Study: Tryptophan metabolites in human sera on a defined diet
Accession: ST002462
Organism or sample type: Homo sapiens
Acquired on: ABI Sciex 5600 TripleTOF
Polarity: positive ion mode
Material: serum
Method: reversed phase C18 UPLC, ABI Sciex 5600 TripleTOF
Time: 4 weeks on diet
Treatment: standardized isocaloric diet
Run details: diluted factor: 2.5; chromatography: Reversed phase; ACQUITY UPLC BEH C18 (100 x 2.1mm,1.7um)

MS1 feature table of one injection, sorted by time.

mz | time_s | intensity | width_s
112.965 | 21 | 1.2e3 | 23
110.018 | 37 | 2.8e3 | 9
84.966 | 37 | 1.0e3 | 9
272.974 | 42 | 1.9e3 | 11
130.098 | 42 | 1.9e3 | 14
147.126 | 42 | 1.5e3 | 14
156.091 | 44 | 1.6e3 | 25
327.088 | 48 | 1.9e3 | 16
463.080 | 48 | 1.0e3 | 14
430.963 | 53 | 4.5e4 | 14
498.959 | 53 | 3.2e4 | 14
446.939 | 53 | 6.5e3 | 14
294.971 | 53 | 2.7e3 | 16
219.105 | 53 | 2.4e3 | 16
363.971 | 53 | 2.2e3 | 12
226.975 | 55 | 6.8e4 | 14
158.979 | 55 | 3.7e4 | 16
90.983 | 55 | 1.5e4 | 16
203.073 | 58 | 6.8e4 | 7
140.081 | 58 | 2.0e4 | 7
162.127 | 58 | 1.7e4 | 9
114.076 | 58 | 7.0e3 | 11
147.090 | 58 | 6.1e3 | 7
104.115 | 58 | 5.2e3 | 9
152.046 | 58 | 2.7e3 | 7
241.056 | 58 | 1.9e3 | 7
219.049 | 58 | 1.6e3 | 7
116.080 | 60 | 1.3e4 | 9
245.100 | 60 | 3.9e3 | 7
258.137 | 60 | 3.5e3 | 7
70.069 | 60 | 3.0e3 | 9
166.099 | 60 | 2.0e3 | 11
309.163 | 60 | 1.6e3 | 14
325.149 | 60 | 1.5e3 | 7
294.036 | 60 | 1.4e3 | 16
276.148 | 62 | 5.3e3 | 7
61.043 | 62 | 4.8e3 | 9
370.115 | 62 | 9.7e2 | 7
54.011 | 67 | 6.4e3 | 9
229.179 | 67 | 3.1e3 | 18
